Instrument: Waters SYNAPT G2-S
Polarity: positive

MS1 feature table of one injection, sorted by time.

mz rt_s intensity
703.504 905 2.4e2
248.056 905 2.0e2
328.963 905 1.9e2
600.464 905 1.9e2
210.185 905 1.6e2
837.238 906 3.8e2
801.239 906 3.5e2
402.401 906 3.1e2
488.506 906 2.9e2
209.152 906 2.8e2
645.460 906 1.8e2
148.087 906 1.7e2
615.169 906 1.6e2
315.083 906 1.6e2
332.881 906 1.5e2
136.061 906 1.5e2
615.452 907 2.1e2
265.017 907 1.8e2
409.181 907 1.6e2
282.046 908 2.9e2
149.026 908 2.3e2
417.038 908 2.0e2
631.107 908 2.0e2
363.308 908 1.8e2
231.250 908 1.6e2
782.134 908 1.6e2
371.061 909 3.3e2
209.172 909 2.8e2
614.476 909 2.0e2
333.059 909 1.6e2
570.596 910 4.0e2
258.275 910 3.1e2
366.403 910 2.5e2
226.107 910 2.2e2
763.201 910 1.8e2
663.453 911 1.6e2
149.044 911 1.6e2
417.032 912 4.1e2
408.360 912 2.6e2
324.983 912 1.9e2
118.065 912 1.7e2
637.969 913 1.9e2
439.174 914 4.3e2
529.510 914 1.6e2
429.082 915 3.8e2
708.130 915 2.2e2
144.101 915 1.5e2
371.063 916 3.5e2
332.354 916 2.8e2
522.587 916 2.7e2
270.314 916 1.8e2
702.531 916 1.5e2
801.237 917 3.2e2
332.934 917 1.9e2
360.385 917 1.7e2
615.169 917 1.6e2
177.112 917 1.5e2
376.355 918 4.2e2
705.138 918 3.0e2
286.310 918 2.0e2
283.174 918 1.6e2
706.129 919 4.9e2
242.284 919 3.5e2
308.024 919 2.8e2
663.448 919 1.9e2
345.151 919 1.9e2
639.273 919 1.6e2
333.047 919 1.6e2
539.158 921 3.1e2
681.489 921 2.9e2
504.104 921 2.7e2
516.529 921 2.1e2
632.110 921 1.8e2
519.135 922 3.5e2
500.477 922 3.2e2
374.339 922 2.2e2
429.237 922 1.7e2
796.738 922 1.6e2
570.591 923 4.7e2
460.478 923 4.2e2
542.561 923 3.8e2
231.250 923 2.3e2
361.172 923 2.1e2
645.460 923 2.0e2
600.463 923 1.9e2
139.123 923 1.7e2
126.055 923 1.6e2
709.129 923 1.6e2
488.506 924 3.5e2
171.149 924 3.4e2
394.439 924 2.1e2
210.185 924 1.7e2
615.170 924 1.7e2
156.065 924 1.6e2
348.323 925 3.6e2
504.106 925 3.0e2
391.208 925 2.5e2
502.492 925 2.4e2
402.092 925 2.3e2
392.241 925 2.2e2
360.335 925 2.0e2
402.221 925 1.6e2
195.185 925 1.6e2
780.138 926 3.9e2
800.247 926 3.3e2
149.024 926 3.2e2
339.371 926 2.3e2
520.138 926 2.1e2
201.112 926 2.0e2
802.236 926 2.0e2
710.200 926 2.0e2
665.572 926 1.9e2
578.122 926 1.6e2
664.456 926 1.5e2
472.448 927 3.4e2
223.062 927 2.4e2
505.102 927 2.4e2
440.175 927 2.4e2
230.136 927 2.1e2
570.602 927 2.0e2
800.241 929 4.6e2
268.977 929 3.2e2
283.045 929 3.2e2
139.914 929 3.1e2
502.498 929 2.8e2
132.102 929 2.3e2
615.953 929 2.1e2
659.477 929 2.0e2
358.068 929 1.9e2
411.138 929 1.8e2
367.412 929 1.8e2
280.094 929 1.7e2
332.918 929 1.6e2
577.127 929 1.6e2
310.199 930 4.0e2
150.112 930 3.4e2
374.378 930 2.5e2
571.425 930 2.3e2
526.429 930 2.1e2
666.582 930 1.8e2
614.481 931 1.9e2
658.504 931 1.6e2
403.412 931 1.6e2
346.344 932 3.8e2
539.161 932 3.3e2
408.362 932 2.9e2
725.517 932 1.9e2
343.018 932 1.7e2
401.984 932 1.6e2
422.469 933 4.8e2
306.304 933 4.1e2
335.340 933 3.8e2
281.090 933 3.1e2
265.114 933 2.9e2
523.598 933 2.6e2
242.281 933 2.4e2
332.353 933 2.2e2
199.180 933 2.0e2
209.155 934 4.2e2
389.398 934 4.0e2
529.513 934 2.8e2
368.423 934 2.8e2
395.167 934 2.6e2
148.087 934 1.7e2
424.202 935 3.1e2
283.047 935 2.8e2
308.187 935 1.6e2
327.076 935 1.5e2
342.016 937 3.7e2
401.210 937 3.0e2
570.455 937 2.5e2
618.346 937 1.8e2
392.245 937 1.7e2
237.231 937 1.7e2
836.217 938 2.9e2
837.245 938 2.3e2
210.183 938 1.6e2
209.164 939 2.7e2
578.122 939 1.7e2
261.129 939 1.6e2
615.180 940 2.6e2
500.481 940 2.4e2
531.528 940 2.3e2
577.122 940 1.8e2
783.142 940 1.8e2
332.363 941 3.0e2
242.284 941 2.9e2
332.965 941 1.6e2
800.243 942 4.0e2
754.237 942 1.9e2
631.106 943 2.5e2
615.452 943 2.1e2
828.260 943 1.8e2
501.484 943 1.7e2
283.173 943 1.6e2
614.172 944 5.0e2
489.052 944 2.8e2
418.240 945 3.6e2
358.013 945 1.6e2
801.235 946 4.0e2
764.214 946 2.8e2
199.178 946 2.1e2
523.597 946 1.8e2
332.969 946 1.8e2
230.139 947 2.6e2
615.951 947 2.1e2
332.945 947 1.8e2
801.241 948 4.9e2
357.010 948 4.0e2
429.089 948 2.8e2
579.422 948 2.1e2
332.928 948 1.8e2
166.097 949 1.8e2
782.141 950 4.1e2
803.239 950 1.6e2
402.221 950 1.5e2
335.339 951 3.7e2
703.501 951 2.9e2
209.011 951 2.0e2
785.225 951 1.6e2
403.108 951 1.6e2
152.106 951 1.5e2
209.153 953 3.6e2
838.229 953 2.3e2
346.309 953 2.0e2
374.378 953 1.8e2
363.308 953 1.8e2
411.140 953 1.7e2
373.186 954 2.1e2
259.283 954 1.8e2
358.067 954 1.7e2
571.426 954 1.6e2
552.631 955 3.0e2
632.103 955 1.9e2
371.062 956 4.6e2
363.370 956 3.0e2
474.459 956 2.7e2
332.997 956 2.2e2
280.095 956 2.2e2
306.305 957 3.2e2
321.128 957 2.3e2
709.120 957 2.2e2
802.245 957 2.0e2
297.044 958 4.4e2
417.035 958 2.4e2
578.654 958 1.6e2
181.108 958 1.6e2
526.427 959 1.8e2
209.169 960 3.0e2
593.437 960 2.4e2
242.282 960 1.9e2
520.136 960 1.7e2
148.086 960 1.6e2
781.133 961 3.2e2
217.104 961 3.1e2
150.112 961 2.5e2
372.061 961 2.1e2
708.121 961 1.9e2
332.947 962 1.9e2
281.089 963 4.7e2
182.189 963 4.2e2
659.974 963 1.9e2
591.385 963 1.6e2
416.030 965 4.3e2
221.085 965 3.1e2
430.438 965 2.1e2
429.082 966 2.8e2
394.439 966 2.7e2
828.260 966 1.6e2
725.512 966 1.6e2
689.192 967 4.7e2
223.061 967 2.1e2
166.097 967 2.1e2
431.085 967 2.0e2
209.201 967 1.8e2
209.164 967 1.8e2
681.490 968 2.6e2
637.464 968 2.3e2
665.575 968 1.6e2
332.943 968 1.6e2
391.209 969 2.4e2
424.200 970 2.7e2
472.448 970 2.4e2
539.153 970 2.2e2
710.204 970 2.2e2
504.108 971 3.6e2
474.465 971 3.0e2
838.234 971 2.2e2
615.452 971 1.7e2
182.190 972 4.9e2
632.110 972 3.0e2
176.873 972 2.7e2
165.113 972 2.1e2
239.146 972 2.1e2
297.144 972 1.9e2
237.195 972 1.9e2
332.301 972 1.7e2
690.196 972 1.6e2
213.112 972 1.5e2
201.111 972 1.5e2
125.071 973 1.9e2
132.101 973 1.9e2
133.063 974 4.0e2
283.047 974 3.8e2
402.410 974 3.4e2
707.118 974 3.0e2
402.098 974 1.9e2
327.200 977 2.0e2
138.091 977 1.5e2
837.230 978 4.5e2
800.234 978 3.3e2
343.015 978 2.4e2
417.029 978 2.4e2
345.153 978 1.9e2
267.997 979 2.3e2
242.279 979 1.7e2
286.336 979 1.5e2
401.217 980 4.1e2
373.182 980 2.6e2
335.336 980 2.1e2
173.078 980 2.0e2
298.045 980 1.8e2
614.184 981 3.9e2
764.203 981 2.3e2
357.007 982 3.9e2
418.241 982 3.1e2
376.350 982 1.8e2
212.237 983 4.7e2
500.477 983 2.8e2
332.307 983 2.4e2
531.529 983 2.1e2
125.108 983 1.5e2
240.231 984 3.7e2
223.063 984 2.0e2
552.632 985 2.6e2
332.356 985 2.2e2
209.011 985 2.0e2
453.203 985 1.8e2
371.101 985 1.5e2
268.977 986 2.8e2
403.409 986 2.3e2
354.282 986 2.1e2
512.409 986 1.9e2
308.027 986 1.6e2
207.031 987 4.3e2
209.153 987 3.8e2
242.283 987 2.9e2
268.975 987 2.6e2
593.437 987 2.1e2
475.467 987 1.8e2
505.105 987 1.7e2
265.020 987 1.5e2
214.252 989 2.5e2
848.763 989 1.5e2
801.238 990 5.0e2
366.409 990 4.1e2
363.373 990 2.6e2
239.145 990 1.8e2
332.939 990 1.7e2
376.356 991 4.5e2
199.180 991 3.0e2
374.376 991 2.2e2
283.171 991 2.1e2
709.126 991 1.9e2
571.423 991 1.6e2
530.526 992 4.2e2
519.135 992 3.7e2
783.140 992 3.3e2
637.299 992 2.4e2
788.889 992 2.3e2
358.067 992 1.9e2
327.964 992 1.8e2
206.117 992 1.5e2
171.149 993 3.3e2
828.262 993 3.0e2
114.893 993 2.7e2
440.175 993 2.5e2
430.090 993 2.5e2
803.236 993 2.4e2
280.096 993 2.2e2
747.531 993 1.5e2
326.966 994 4.8e2
389.395 994 4.3e2
237.078 994 2.0e2
332.891 994 1.8e2
764.219 994 1.8e2
139.122 995 3.4e2
332.982 995 2.0e2
173.078 995 1.8e2
786.227 995 1.6e2
195.157 995 1.5e2
417.031 996 4.6e2
489.054 996 3.3e2
519.140 996 2.0e2
681.992 996 1.8e2
367.413 996 1.6e2
343.012 997 3.5e2
542.561 997 3.2e2
539.157 997 2.5e2
490.050 997 1.9e2
